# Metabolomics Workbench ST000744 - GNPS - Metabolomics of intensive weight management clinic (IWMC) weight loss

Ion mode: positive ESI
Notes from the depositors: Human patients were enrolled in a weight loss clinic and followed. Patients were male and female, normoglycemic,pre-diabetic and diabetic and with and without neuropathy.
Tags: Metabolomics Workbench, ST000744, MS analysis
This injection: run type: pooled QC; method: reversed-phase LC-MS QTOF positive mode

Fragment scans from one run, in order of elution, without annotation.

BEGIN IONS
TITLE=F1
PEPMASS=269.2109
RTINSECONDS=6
95.0837 10
102.1299 9
104.9941 8
126.0170 7
128.9556 9
131.0829 13
135.1195 17
137.1008 11
140.0565 6
149.1320 9
164.9194 6
165.0327 10
166.9516 100
184.9541 14
194.9509 7
222.1117 8
239.1569 6
251.1212 15
251.2022 34
252.1219 22
252.1597 18
252.1888 17
END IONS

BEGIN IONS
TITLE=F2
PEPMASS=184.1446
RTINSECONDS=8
59.0625 5
82.9960 100
84.0787 24
101.0057 52
101.0712 4
101.1036 6
119.0169 6
124.0201 59
124.1083 4
125.0214 8
125.1028 20
142.9349 7
143.0145 10
143.0500 47
161.0595 5
166.0770 8
166.1302 7
167.0277 7
END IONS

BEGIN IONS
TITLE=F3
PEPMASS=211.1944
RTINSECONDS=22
88.1102 100
151.0265 5
151.0664 4
151.0782 5
165.0597 7
165.0887 8
170.0314 4
193.0798 6
END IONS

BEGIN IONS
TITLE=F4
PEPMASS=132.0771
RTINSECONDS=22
69.0726 11
73.0449 13
86.0963 100
90.0561 26
100.1135 5
132.0742 76
END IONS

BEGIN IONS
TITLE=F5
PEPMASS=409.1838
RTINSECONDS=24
112.8945 14
114.8926 12
136.9390 5
210.8719 2
212.8691 7
212.9718 4
234.9174 2
236.9181 1
244.9549 2
268.8309 6
268.9975 1
276.9009 2
292.8743 1
308.8494 4
310.8475 28
310.9502 2
409.1828 100
END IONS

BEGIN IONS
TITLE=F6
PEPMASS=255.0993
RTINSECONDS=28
96.9233 2
104.9940 4
105.0327 2
112.8962 16
114.8934 16
137.1028 2
168.0778 2
171.1124 2
173.0862 2
177.1317 3
179.1095 3
181.0896 4
195.1032 2
196.8707 3
197.0757 2
210.9043 2
227.0850 3
227.1187 4
237.1155 3
237.1452 4
237.1913 5
255.0984 100
END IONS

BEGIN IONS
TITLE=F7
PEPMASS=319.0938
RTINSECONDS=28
94.9294 2
136.9402 14
138.9384 23
160.9016 1
176.8721 1
176.9325 1
218.9444 6
220.9411 11
234.9196 1
236.9161 8
274.9094 4
319.0981 100
END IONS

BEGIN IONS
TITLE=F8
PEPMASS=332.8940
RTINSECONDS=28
136.9402 100
234.9174 92
251.1027 11
332.8952 36
END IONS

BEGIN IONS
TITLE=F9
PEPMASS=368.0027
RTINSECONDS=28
112.8946 1
164.9582 4
190.0822 5
195.9756 1
201.0098 2
202.9697 3
203.9721 3
218.0121 3
220.0360 2
236.0369 4
264.9875 2
270.0157 1
270.8230 2
278.0069 20
284.9746 1
285.9828 5
286.0514 2
307.9759 2
321.9946 9
324.0057 4
350.0987 3
368.0041 100
END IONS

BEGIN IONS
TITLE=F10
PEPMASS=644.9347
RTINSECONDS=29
112.8984 12
136.9395 28
218.9460 26
283.0450 13
284.9725 40
292.8811 21
300.9465 65
316.9168 16
347.0773 40
359.0782 33
382.9445 18
409.1587 16
425.1419 37
453.1660 15
464.9431 21
480.9232 48
546.7824 25
546.9623 65
562.9304 19
584.8286 15
600.8418 13
644.9280 100
END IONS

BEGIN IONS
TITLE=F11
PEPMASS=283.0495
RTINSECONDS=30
91.0559 2
114.9593 4
119.0486 5
121.0641 1
135.0827 2
136.0831 1
169.0763 2
171.0260 1
181.0859 2
197.0739 1
198.0854 1
207.0293 1
213.1143 1
223.0976 2
227.0821 1
241.1001 3
247.1676 1
248.1281 2
265.0972 1
265.1825 1
266.1433 2
283.0500 100
END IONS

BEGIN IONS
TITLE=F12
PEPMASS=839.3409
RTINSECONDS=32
425.1358 55
453.1668 100
839.3405 14
END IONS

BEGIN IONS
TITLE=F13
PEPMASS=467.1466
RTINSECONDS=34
136.9373 2
160.9043 2
317.1149 4
338.0300 3
368.8603 2
394.0841 4
406.9416 3
406.9579 4
409.1631 26
414.3065 10
428.9383 2
430.9395 3
431.3058 2
431.3320 4
431.3498 6
432.3163 2
432.3346 2
449.3275 3
450.1530 11
450.3000 3
450.3213 8
467.1523 100
END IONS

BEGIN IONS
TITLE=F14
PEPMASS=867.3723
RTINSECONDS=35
453.1669 100
454.3953 4
867.3705 15
END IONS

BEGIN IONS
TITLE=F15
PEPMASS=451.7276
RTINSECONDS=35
133.0949 17
221.1474 11
254.9089 24
283.1719 19
321.2118 26
354.0840 21
371.2870 28
399.2790 7
405.3458 7
416.2908 23
416.3204 100
417.2955 45
417.3133 38
433.3171 92
433.3431 23
434.2779 23
434.3162 8
434.3353 15
435.2879 15
435.2983 35
435.3218 31
437.1814 31
END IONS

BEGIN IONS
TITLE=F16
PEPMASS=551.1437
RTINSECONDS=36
453.1665 100
551.1390 10
END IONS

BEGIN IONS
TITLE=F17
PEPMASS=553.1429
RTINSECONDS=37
139.1225 4
437.1921 5
453.1660 68
454.1723 6
455.1658 100
491.1225 12
553.1477 15
END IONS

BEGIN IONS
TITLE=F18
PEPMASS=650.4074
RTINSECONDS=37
119.0868 4
219.1739 46
415.2118 15
437.1904 2
453.1756 4
454.1698 18
650.4005 100
END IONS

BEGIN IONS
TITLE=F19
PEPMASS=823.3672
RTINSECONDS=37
409.1631 26
437.1937 100
453.1700 5
823.3680 41
END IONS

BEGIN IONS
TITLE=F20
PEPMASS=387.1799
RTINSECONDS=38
105.0702 67
119.0498 3
121.0644 13
147.0659 3
175.0152 9
267.1223 7
331.1304 24
387.1839 100
END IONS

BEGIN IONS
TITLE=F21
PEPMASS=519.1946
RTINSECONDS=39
437.1938 100
519.1940 18
END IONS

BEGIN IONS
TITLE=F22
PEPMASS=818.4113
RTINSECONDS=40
119.0850 10
281.1369 5
387.1833 31
404.2088 12
415.2120 100
432.2378 56
818.4141 41
END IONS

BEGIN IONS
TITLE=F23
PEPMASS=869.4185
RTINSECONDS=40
453.1673 59
454.1711 79
455.1685 100
END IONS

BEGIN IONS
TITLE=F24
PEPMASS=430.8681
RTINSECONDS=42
119.0865 12
120.0893 5
133.0648 100
135.0821 7
151.0741 6
264.1354 6
269.1891 5
279.1232 27
280.1246 8
297.1355 81
367.3040 8
377.2846 6
395.2955 32
413.1867 4
413.3071 20
414.1987 25
415.2125 19
END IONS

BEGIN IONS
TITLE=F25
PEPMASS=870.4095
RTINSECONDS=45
453.1680 21
454.1710 41
455.1689 100
456.1713 80
END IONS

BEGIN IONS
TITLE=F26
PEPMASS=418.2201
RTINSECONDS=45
107.0861 2
119.0853 38
120.0885 36
121.0922 11
122.0959 2
133.0644 3
135.0792 6
136.0833 4
137.0858 2
249.1115 2
283.1462 3
418.2202 100
END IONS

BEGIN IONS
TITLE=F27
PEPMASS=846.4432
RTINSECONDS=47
119.0854 9
281.1383 7
415.2108 100
432.2376 30
846.4418 17
END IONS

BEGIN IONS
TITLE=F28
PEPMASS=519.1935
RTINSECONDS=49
416.2168 7
437.1931 100
459.1759 22
502.2895 5
519.1956 26
END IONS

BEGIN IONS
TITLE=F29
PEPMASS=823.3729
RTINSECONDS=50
409.1641 48
437.1928 100
438.1938 4
453.1681 16
454.1711 8
455.1694 18
823.3784 84
END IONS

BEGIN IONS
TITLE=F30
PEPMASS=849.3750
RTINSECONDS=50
415.2096 5
416.2137 10
417.2168 11
418.2202 5
435.1602 100
437.1935 25
453.1695 15
849.3712 40
END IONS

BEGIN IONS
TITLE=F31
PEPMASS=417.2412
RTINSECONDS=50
119.0857 100
120.0890 67
121.0917 19
133.0642 6
135.0803 14
136.0831 8
283.1442 8
344.1332 9
400.1998 14
END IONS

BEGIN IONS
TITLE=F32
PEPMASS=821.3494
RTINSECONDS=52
407.1814 87
437.1935 100
453.1671 68
END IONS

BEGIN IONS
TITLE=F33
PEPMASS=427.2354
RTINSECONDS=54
59.0623 18
89.0618 1
119.0858 6
133.0855 2
177.1159 1
260.2321 1
262.9867 2
283.1728 2
284.1703 2
363.3273 3
373.3227 2
391.3194 5
391.3515 1
409.3367 3
410.3145 8
427.2358 100
END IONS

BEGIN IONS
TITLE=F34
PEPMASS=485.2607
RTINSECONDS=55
59.0631 13
71.0617 59
88.1128 90
89.1155 21
291.2307 7
305.2480 5
316.2282 5
317.2656 5
386.3461 10
390.3362 7
403.3547 15
404.3624 44
414.3410 41
431.3578 13
432.3532 100
449.3072 5
449.3589 15
450.3649 73
467.3583 14
467.3790 23
468.3753 83
483.7350 5
END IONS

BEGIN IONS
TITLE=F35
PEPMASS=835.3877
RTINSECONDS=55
419.1859 5
420.1870 5
421.1987 62
437.1929 100
453.1663 6
835.3956 68
END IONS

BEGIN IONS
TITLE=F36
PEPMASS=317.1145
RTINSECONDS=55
69.0711 1
95.0916 1
164.1493 1
196.9576 1
236.2477 1
246.2368 1
254.2563 1
256.9648 3
257.0052 1
264.2372 1
264.2515 1
281.2470 2
282.2522 18
300.2609 10
317.1157 100
END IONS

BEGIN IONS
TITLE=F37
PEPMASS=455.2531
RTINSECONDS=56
59.0624 31
119.0860 3
438.2374 4
438.3326 1
453.7268 1
455.2538 100
END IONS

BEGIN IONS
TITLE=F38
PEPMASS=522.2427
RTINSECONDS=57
105.0699 5
260.9910 5
265.1111 4
337.0236 5
385.1615 6
393.0869 30
449.1474 100
505.2232 37
522.2438 40
END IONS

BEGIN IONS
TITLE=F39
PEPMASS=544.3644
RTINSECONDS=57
88.1123 13
129.1017 1
184.0729 2
186.0785 1
457.2893 1
471.1244 1
488.1126 1
503.2969 1
526.3141 1
527.1736 1
527.4041 1
544.3571 100
END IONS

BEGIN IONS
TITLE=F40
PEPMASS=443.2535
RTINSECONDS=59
59.0623 22
119.0864 3
147.1190 2
281.1420 2
339.0235 1
360.9742 1
361.1767 1
371.3396 1
383.2735 1
389.3408 14
390.3590 2
398.2119 1
407.3548 8
425.3582 5
443.2538 100
END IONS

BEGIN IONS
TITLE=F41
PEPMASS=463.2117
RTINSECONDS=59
59.0618 14
227.0200 2
301.1441 2
313.2087 1
365.1423 7
381.1062 7
381.1295 1
399.3322 2
403.0385 2
403.1899 2
410.3164 2
422.1714 4
422.1962 3
427.3112 2
427.3325 3
427.3474 3
433.1932 5
445.3273 9
445.3572 2
446.1331 1
446.3297 1
463.2106 100
END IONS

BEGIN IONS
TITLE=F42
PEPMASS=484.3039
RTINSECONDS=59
88.1132 30
327.2006 7
333.2716 4
385.3450 4
389.3415 11
395.3328 6
403.3588 41
413.3424 32
421.3671 7
431.3527 73
449.3611 54
467.3715 87
484.2987 100
END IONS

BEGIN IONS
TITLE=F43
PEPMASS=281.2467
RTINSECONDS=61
121.0274 6
122.0303 4
123.0319 4
133.0654 11
135.0809 5
149.0229 65
150.0262 76
151.0269 100
205.0842 6
206.0888 7
207.0915 21
263.2358 5
281.2457 28
END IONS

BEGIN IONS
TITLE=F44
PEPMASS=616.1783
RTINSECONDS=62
89.0600 1
133.0826 1
133.0927 1
177.1097 2
185.1920 1
265.1639 1
336.1318 1
459.2807 6
498.1556 1
557.1620 11
599.4381 5
616.1782 100
END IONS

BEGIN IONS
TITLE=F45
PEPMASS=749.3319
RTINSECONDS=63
335.1268 9
437.1928 100
749.3333 14
END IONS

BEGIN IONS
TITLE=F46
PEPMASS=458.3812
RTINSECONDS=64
59.0618 25
60.0667 7
119.0837 45
121.0665 7
133.0991 6
161.1317 8
263.2358 5
299.1675 6
323.2571 6
377.3369 39
377.3520 14
387.3258 30
395.3386 7
395.3546 19
399.2579 11
400.2596 10
405.3391 41
423.3526 30
441.2299 100
441.2643 6
441.3581 44
458.3786 32
END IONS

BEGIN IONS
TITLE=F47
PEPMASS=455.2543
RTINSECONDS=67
59.0626 32
319.2691 2
395.1435 1
395.1800 1
437.3423 2
437.3783 3
455.2519 100
END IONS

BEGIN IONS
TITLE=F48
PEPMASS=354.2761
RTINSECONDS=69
59.0645 4
88.1129 100
103.0773 8
169.0911 5
175.1263 8
179.1151 5
253.1563 6
266.0298 6
279.1881 7
313.1623 5
319.2554 21
337.1792 26
337.2839 33
354.2776 91
END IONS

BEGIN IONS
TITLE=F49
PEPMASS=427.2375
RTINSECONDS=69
59.0621 100
88.1171 13
105.0759 9
119.0797 15
119.0875 25
133.0699 14
135.0806 27
195.1425 6
292.1673 16
363.3229 13
364.3002 4
367.1492 9
391.3397 23
409.3462 37
410.2333 18
410.3220 42
END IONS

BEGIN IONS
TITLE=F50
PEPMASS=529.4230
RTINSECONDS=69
59.0621 21
88.1136 4
89.0586 6
129.1014 4
133.0884 7
177.1149 4
349.2996 8
350.3179 13
352.2523 4
416.3422 4
428.2628 5
430.3806 4
440.3607 5
456.2914 6
458.3634 4
470.2255 8
476.3875 8
494.3922 36
497.3031 9
511.3284 4
512.3990 68
529.4197 100
END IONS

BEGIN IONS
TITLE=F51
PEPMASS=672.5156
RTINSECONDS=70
274.2730 100
655.3157 10
672.5213 18
END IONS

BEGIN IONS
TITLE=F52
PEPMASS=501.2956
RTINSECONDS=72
59.0625 18
102.1276 5
103.1314 2
199.0717 1
399.2543 2
419.1807 2
483.3905 1
484.3478 2
501.2971 100
END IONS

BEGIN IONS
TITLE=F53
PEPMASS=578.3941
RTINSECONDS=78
184.0723 12
502.3285 6
520.3398 100
578.3911 19
END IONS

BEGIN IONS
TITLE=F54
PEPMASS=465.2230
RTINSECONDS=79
133.0677 1
383.3340 1
391.1129 1
392.1024 3
401.3359 3
405.1652 28
411.3064 1
411.3293 1
429.3424 3
430.3334 2
447.3466 5
448.1714 5
448.3479 2
465.2222 100
END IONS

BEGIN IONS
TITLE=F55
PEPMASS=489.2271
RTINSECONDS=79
59.0623 23
119.0850 5
120.0893 3
135.0819 2
249.1218 1
392.3440 2
409.3789 2
415.2079 3
416.2130 7
418.3499 1
418.3743 1
418.3881 1
436.3879 2
454.3727 1
471.3387 2
471.3643 1
472.2783 13
489.2256 100
END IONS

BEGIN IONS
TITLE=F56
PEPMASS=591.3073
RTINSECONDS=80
59.0622 4
89.0603 1
133.0871 2
210.1206 1
248.2112 1
291.2285 1
292.2382 2
335.2589 1
336.2639 1
448.2693 2
449.1529 1
470.1649 1
531.3224 2
532.2604 8
545.4518 1
555.4342 2
573.3845 2
573.4072 1
573.4572 1
574.3971 13
574.4632 1
591.3108 100
END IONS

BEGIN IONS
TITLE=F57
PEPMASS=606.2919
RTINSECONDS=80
59.0611 10
86.0952 5
104.1090 14
184.0714 25
503.3329 6
521.3238 6
521.3410 4
543.4461 7
546.2316 4
546.2828 6
547.2261 64
548.3344 100
571.4408 15
589.4135 6
604.3876 12
END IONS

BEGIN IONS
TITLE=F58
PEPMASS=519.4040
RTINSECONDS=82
88.1138 5
146.9828 12
184.0736 13
277.2253 4
291.2330 6
313.2702 5
314.2749 27
323.2662 5
389.3387 7
403.3618 11
405.2955 6
437.1796 4
437.2027 8
451.1727 5
459.2363 9
459.2621 12
460.2502 60
465.3734 25
483.3792 12
501.3996 66
502.3269 23
519.4045 100
END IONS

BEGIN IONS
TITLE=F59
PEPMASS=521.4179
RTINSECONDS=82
104.1069 21
105.1099 6
124.9997 6
184.0732 100
185.0760 29
338.2765 5
503.3330 58
519.6878 5
END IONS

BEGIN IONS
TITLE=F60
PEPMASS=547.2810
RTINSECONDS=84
59.0627 11
104.1070 4
119.0844 6
124.9994 5
133.0882 3
184.0721 77
185.0772 20
291.2292 3
292.2298 3
383.1397 5
404.2390 4
529.3459 17
529.3730 5
530.2696 5
530.3763 30
545.6236 3
547.2791 100
END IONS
